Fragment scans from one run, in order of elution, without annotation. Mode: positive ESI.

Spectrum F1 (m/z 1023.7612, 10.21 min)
{927.7438, 100}
{195.0362, 59}
{877.7299, 25}
{963.7462, 13}
{168.9853, 12}
{623.5027, 11}
{601.5120, 7}
{116.9686, 7}
{878.7164, 5}
{645.4803, 4}
{601.5287, 4}
{647.5067, 1}
{430.3786, 1}

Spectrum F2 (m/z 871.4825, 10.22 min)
{575.5026, 100}
{599.5068, 81}
{855.7528, 34}
{573.4938, 32}
{577.5193, 27}
{601.5250, 22}
{855.7169, 18}
{576.5109, 8}
{337.2778, 7}
{195.0346, 5}
{837.7120, 4}
{615.5052, 4}
{265.2769, 4}
{263.2407, 4}
{577.5453, 4}
{599.7591, 2}

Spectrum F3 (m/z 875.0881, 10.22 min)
{577.5103, 100}
{576.5069, 88}
{601.5112, 85}
{600.5072, 68}
{857.7518, 67}
{575.4988, 60}
{574.4915, 29}
{579.5258, 22}
{603.5257, 21}
{578.5221, 21}
{599.5039, 19}
{602.5226, 17}
{839.7410, 9}
{573.4880, 9}
{871.9989, 7}
{263.2368, 4}
{264.2402, 3}
{261.2211, 3}
{262.2245, 2}
{313.2745, 2}
{314.2751, 2}
{605.5420, 2}
{339.2871, 2}
{245.2246, 2}
{338.2779, 2}
{265.2482, 2}
{604.5364, 2}
{340.2927, 1}

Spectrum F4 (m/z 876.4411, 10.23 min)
{577.5098, 100}
{576.5051, 89}
{601.5099, 84}
{600.5062, 57}
{575.4992, 52}
{578.5153, 42}
{602.5182, 33}
{574.4910, 30}
{579.5252, 25}
{603.5249, 25}
{858.7555, 18}
{874.7756, 16}
{599.5031, 16}
{573.4872, 14}
{857.7513, 10}
{859.7608, 9}
{580.5336, 6}
{839.7328, 6}
{263.2391, 4}
{605.5410, 4}
{839.7669, 4}
{578.5551, 4}
{337.2768, 4}
{603.5479, 4}
{604.5183, 4}
{339.2798, 3}
{239.2341, 3}
{240.2416, 3}

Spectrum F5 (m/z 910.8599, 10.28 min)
{589.5180, 100}
{892.8481, 90}
{893.7608, 30}
{630.6187, 21}
{613.5175, 21}
{623.5026, 21}
{612.6076, 19}
{611.5043, 19}
{563.5047, 17}
{262.2531, 13}
{625.5168, 12}
{264.2689, 9}
{828.7101, 8}
{287.2376, 8}
{577.5165, 8}
{637.5179, 7}
{269.2264, 6}
{203.1787, 6}
{591.5309, 6}
{327.2896, 5}
{892.7441, 5}
{601.5182, 4}
{337.2746, 4}
{587.5056, 3}
{875.7466, 3}
{599.5020, 3}
{339.2886, 3}
{603.5339, 3}

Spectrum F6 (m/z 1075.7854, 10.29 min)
{195.0359, 100}
{1075.7882, 99}
{601.5206, 20}
{603.5314, 18}
{649.5231, 12}
{1028.8513, 10}
{998.7891, 8}
{651.5345, 7}
{116.9672, 6}
{1015.8100, 4}
{313.2467, 3}
{927.7358, 3}
{929.7435, 3}
{998.8275, 3}
{931.7660, 2}
{505.2636, 2}
{878.7052, 2}
{1058.8816, 2}
{627.5370, 2}
{623.5072, 2}
{999.8031, 2}
{1072.2587, 2}
{339.2912, 2}
{997.7953, 1}
{134.9751, 1}
{1072.5404, 1}
{265.2540, 1}
{625.5126, 1}

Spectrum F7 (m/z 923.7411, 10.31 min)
{578.5222, 100}
{577.5189, 68}
{650.5234, 32}
{624.5073, 28}
{906.7626, 23}
{623.5027, 14}
{649.5174, 13}
{576.5098, 9}
{311.2364, 7}
{575.5024, 6}
{905.8505, 6}
{293.2264, 5}
{313.2731, 4}
{602.5227, 4}
{312.2406, 4}
{626.5271, 3}
{339.2897, 3}
{601.5247, 3}

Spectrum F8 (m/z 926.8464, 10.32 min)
{909.7838, 100}
{627.5283, 57}
{629.5436, 43}
{626.5222, 40}
{628.5383, 36}
{653.5410, 34}
{603.5255, 33}
{576.5062, 27}
{577.5110, 27}
{602.5230, 26}
{652.5392, 24}
{601.5163, 14}
{605.5396, 13}
{604.5420, 12}
{575.5047, 12}
{578.5217, 11}
{625.5164, 11}
{891.7728, 9}
{579.5258, 8}
{923.8583, 6}
{651.5321, 5}
{600.5063, 5}
{655.5537, 5}
{630.5544, 5}
{631.5579, 5}
{654.5561, 4}
{316.2739, 4}
{339.2910, 4}

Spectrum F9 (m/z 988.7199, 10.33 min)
{903.7364, 100}
{988.7274, 42}
{930.7618, 39}
{907.5067, 8}
{627.5499, 5}
{903.8091, 3}
{629.5421, 2}
{576.5048, 1}

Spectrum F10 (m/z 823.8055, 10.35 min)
{550.4904, 100}
{524.4749, 71}
{578.5222, 61}
{549.4872, 51}
{523.4713, 39}
{577.5178, 24}
{552.5045, 23}
{551.5015, 10}
{806.7327, 2}
{522.4614, 2}
{211.2052, 1}
{265.2535, 1}
{239.2385, 1}
{313.2733, 1}

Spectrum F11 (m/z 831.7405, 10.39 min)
{831.7440, 100}
{575.5044, 31}
{577.5144, 11}
{549.5068, 11}
{549.4868, 6}
{813.7286, 6}
{551.5084, 5}
{551.4885, 2}
{313.2671, 2}
{415.3522, 1}
{313.2908, 1}
{578.8713, 1}
{367.2938, 1}

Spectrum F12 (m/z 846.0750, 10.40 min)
{265.2713, 100}
{563.5287, 19}

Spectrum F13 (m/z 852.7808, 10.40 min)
{852.7932, 100}
{579.5182, 45}
{578.5097, 25}
{552.5051, 20}
{577.5081, 16}
{551.4901, 10}
{554.5187, 10}
{553.5013, 10}
{817.6405, 9}
{577.5334, 9}
{580.5221, 8}
{576.5014, 6}
{576.5472, 6}
{550.4968, 5}
{549.4811, 5}
{184.0766, 5}
{606.5598, 3}
{581.5420, 3}
{551.5182, 3}
{578.5425, 2}
{555.4991, 2}
{552.5507, 2}
{552.4849, 2}
{297.0651, 2}
{122.1060, 2}
{580.5491, 1}
{123.1161, 1}

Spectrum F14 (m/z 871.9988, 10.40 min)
{264.2726, 100}
{588.5905, 65}
{615.6232, 60}
{265.2745, 57}
{577.5133, 45}
{266.2754, 42}
{262.2501, 40}
{613.6157, 32}
{613.6415, 29}
{575.4976, 28}
{854.7415, 27}
{601.5182, 23}
{573.4825, 22}
{263.2563, 21}
{614.6125, 17}
{589.5978, 17}
{572.4679, 17}
{395.3920, 14}
{600.5040, 11}
{576.4963, 11}
{574.4896, 11}
{184.0814, 9}

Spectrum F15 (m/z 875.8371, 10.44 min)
{602.5222, 100}
{576.5063, 88}
{578.5210, 83}
{575.5032, 62}
{601.5185, 59}
{577.5178, 57}
{858.7626, 25}
{604.5366, 17}
{603.5338, 8}
{873.0147, 5}
{263.2370, 5}
{840.7520, 5}
{339.2898, 3}
{313.2739, 3}
{574.4893, 3}
{265.2526, 3}
{264.2408, 2}
{340.2918, 2}
{574.6741, 2}
{245.2260, 2}
{239.2369, 2}
{600.6146, 2}
{552.5059, 2}
{314.2777, 1}
{266.2560, 1}
{573.4866, 1}
{580.5371, 1}
{135.1169, 1}

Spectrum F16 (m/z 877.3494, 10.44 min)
{602.5233, 100}
{577.5137, 98}
{578.5213, 92}
{576.5060, 90}
{603.5251, 72}
{575.5027, 49}
{601.5192, 46}
{579.5266, 46}
{875.7834, 17}
{604.5345, 15}
{859.7736, 11}
{605.5383, 8}
{858.7593, 6}
{263.2367, 6}
{265.2520, 4}
{580.5413, 4}
{239.2357, 4}
{266.2558, 4}
{264.2365, 4}
{339.2901, 4}
{313.2741, 3}
{575.6813, 2}
{240.2419, 2}
{121.1018, 2}
{314.2847, 2}
{319.2664, 2}
{840.7573, 2}
{574.7143, 2}

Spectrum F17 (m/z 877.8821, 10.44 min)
{578.5175, 100}
{577.5112, 88}
{603.5252, 80}
{604.5298, 74}
{579.5247, 72}
{580.5287, 51}
{576.5060, 49}
{602.5236, 41}
{860.7647, 27}
{575.5032, 10}
{605.5430, 10}
{606.5471, 9}
{601.5172, 7}
{875.0058, 5}
{264.2390, 3}
{842.7486, 2}
{340.2943, 2}
{263.2366, 2}
{859.7756, 2}
{314.2780, 2}
{265.2506, 2}

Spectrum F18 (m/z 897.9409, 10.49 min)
{589.5143, 100}
{591.5299, 72}
{601.5166, 63}
{603.5331, 47}
{615.5321, 21}
{575.5037, 16}
{265.2740, 6}
{616.6274, 6}
{617.6277, 5}
{587.6636, 4}
{577.5201, 4}
{617.5464, 4}
{264.2685, 3}
{629.5479, 3}
{265.2528, 3}
{599.4977, 3}
{593.0912, 3}
{263.2362, 3}
{337.2748, 3}
{600.5037, 2}
{871.7833, 2}
{615.5718, 2}
{527.4932, 2}
{233.2280, 2}
{880.7364, 2}
{870.8376, 2}
{588.6058, 2}
{615.6186, 2}

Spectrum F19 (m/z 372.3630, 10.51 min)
{372.3621, 100}
{195.0350, 17}
{204.1836, 16}
{116.9690, 16}
{196.0375, 15}
{312.0013, 9}
{117.9731, 9}
{330.0141, 8}
{149.1217, 8}
{150.1320, 7}
{245.2234, 7}
{163.1399, 6}
{137.1257, 6}
{136.1187, 5}
{356.0949, 5}
{269.9680, 5}
{268.9475, 5}
{162.1331, 5}
{148.1372, 4}
{355.1093, 4}
{120.0888, 4}
{184.8546, 4}
{176.1507, 4}
{161.1369, 4}
{191.1705, 3}
{269.9518, 3}
{94.0752, 3}
{354.0482, 3}

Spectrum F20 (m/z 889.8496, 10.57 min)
{577.5155, 100}
{603.5301, 97}
{871.8643, 74}
{590.5229, 31}
{578.5322, 30}
{592.5394, 28}
{602.5214, 26}
{265.2513, 21}
{575.4966, 16}
{589.5165, 15}
{591.5359, 15}
{616.5370, 13}
{578.8948, 12}
{264.2696, 12}
{576.5078, 11}
{339.2850, 11}
{615.6292, 11}
{239.2353, 10}
{247.2407, 10}
{575.6959, 10}
{601.5173, 9}
{313.2714, 8}
{604.5356, 8}
{605.5469, 7}
{579.5213, 5}
{876.7985, 5}
{604.5692, 5}
{615.5359, 5}

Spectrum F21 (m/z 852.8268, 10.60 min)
{579.5264, 100}
{578.5228, 80}
{552.5057, 54}
{553.5093, 50}
{577.5181, 25}
{551.5037, 21}
{850.0801, 3}
{835.7659, 3}
{580.5359, 2}
{607.5640, 2}
{550.4865, 2}
{581.5421, 2}
{239.2356, 2}
{850.1255, 2}
{523.4723, 2}
{266.2514, 1}
{549.4827, 1}

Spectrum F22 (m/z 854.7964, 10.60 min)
{854.8062, 100}
{579.5247, 58}
{578.5222, 46}
{553.5100, 34}
{580.5283, 30}
{554.5123, 30}
{581.5419, 27}
{552.4982, 16}
{555.5146, 15}
{581.5291, 14}
{551.4869, 13}
{580.5690, 8}
{803.6459, 5}
{184.0722, 5}
{636.6166, 5}
{577.5045, 4}
{577.5350, 4}
{552.5424, 4}
{524.4750, 1}
{240.2368, 1}

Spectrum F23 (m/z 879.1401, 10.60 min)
{579.5251, 100}
{578.5224, 97}
{605.5416, 78}
{604.5386, 66}
{577.5180, 42}
{603.5350, 20}
{861.7823, 8}
{576.5071, 6}
{580.5375, 5}
{581.5408, 5}
{876.0155, 4}
{265.2519, 3}
{266.2558, 2}
{607.5543, 2}
{575.5026, 2}
{606.5547, 2}
{576.6953, 1}
{340.2924, 1}

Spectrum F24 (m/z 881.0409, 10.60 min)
{580.5292, 100}
{579.5244, 99}
{581.5317, 64}
{605.5408, 64}
{606.5447, 61}
{578.5226, 50}
{607.5487, 43}
{604.5356, 29}
{577.5152, 17}
{863.7869, 7}
{603.5369, 6}
{582.5511, 3}
{878.0348, 3}
{266.2571, 3}
{576.5088, 3}
{267.2602, 2}
{265.2528, 2}
{608.5729, 2}

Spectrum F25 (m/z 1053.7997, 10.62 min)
{195.0353, 100}
{1053.8011, 70}
{116.9692, 8}
{629.5466, 2}
{986.7678, 2}
{631.5681, 2}
{1017.8380, 2}
{367.3250, 1}
{605.5667, 1}
{134.9784, 1}

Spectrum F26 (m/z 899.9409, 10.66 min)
{602.5236, 100}
{601.5135, 54}
{600.5106, 49}
{599.5065, 43}
{604.5312, 28}
{265.2725, 22}
{885.7587, 20}
{615.6292, 18}
{882.7592, 16}
{601.5482, 13}
{578.5224, 12}
{896.9780, 11}
{629.5414, 10}
{264.2665, 10}
{616.6454, 10}
{628.5225, 8}
{626.5295, 8}
{617.5642, 8}
{266.2726, 8}
{577.5539, 8}
{576.4977, 8}
{600.5440, 6}
{600.6028, 6}
{577.5183, 6}
{545.5224, 6}
{278.2867, 5}
{896.9020, 5}
{882.7883, 5}

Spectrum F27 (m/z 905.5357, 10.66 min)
{605.5417, 100}
{604.5383, 90}
{603.5264, 57}
{606.5499, 53}
{607.5574, 37}
{602.5256, 29}
{888.7954, 13}
{631.5653, 13}
{601.5165, 13}
{905.5319, 12}
{575.4942, 12}
{608.5613, 12}
{887.8160, 11}
{578.5283, 6}
{579.5456, 5}
{577.5081, 5}
{576.5081, 5}
{579.5256, 5}
{632.5578, 4}
{580.5234, 4}
{602.5574, 4}
{341.3058, 3}
{630.5470, 3}
{633.5783, 2}
{537.2072, 2}
{340.2977, 2}
{901.9427, 2}
{576.5307, 2}

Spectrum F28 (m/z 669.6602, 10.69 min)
{371.3578, 100}
{370.3552, 70}
{372.3628, 34}
{369.3526, 21}
{204.1869, 3}
{245.2209, 3}
{135.1162, 2}
{162.1357, 2}
{147.1157, 2}
{652.5931, 2}
{136.1229, 2}
{203.1787, 2}
{287.2867, 2}
{234.2284, 2}
{161.1319, 2}
{163.1399, 2}
{236.2420, 2}
{370.1696, 2}
{249.2512, 2}
{189.1633, 2}
{148.1182, 2}
{300.2831, 2}
{259.2440, 2}
{230.2033, 2}
{233.2287, 1}
{177.1602, 1}
{229.1944, 1}
{288.2724, 1}

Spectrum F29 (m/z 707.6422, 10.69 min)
{707.6511, 100}
{59.0648, 19}
{371.3565, 4}

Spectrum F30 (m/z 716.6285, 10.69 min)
{369.3519, 100}
{716.6254, 50}
{575.5131, 18}
{369.0008, 9}
{149.1323, 3}
{135.1197, 3}

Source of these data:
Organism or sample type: Homo sapiens
Method: QTOF positive mode
Material: plasma
Study: Metabolomics Workbench ST000661 - GNPS - CHOICE clinical weight loss study
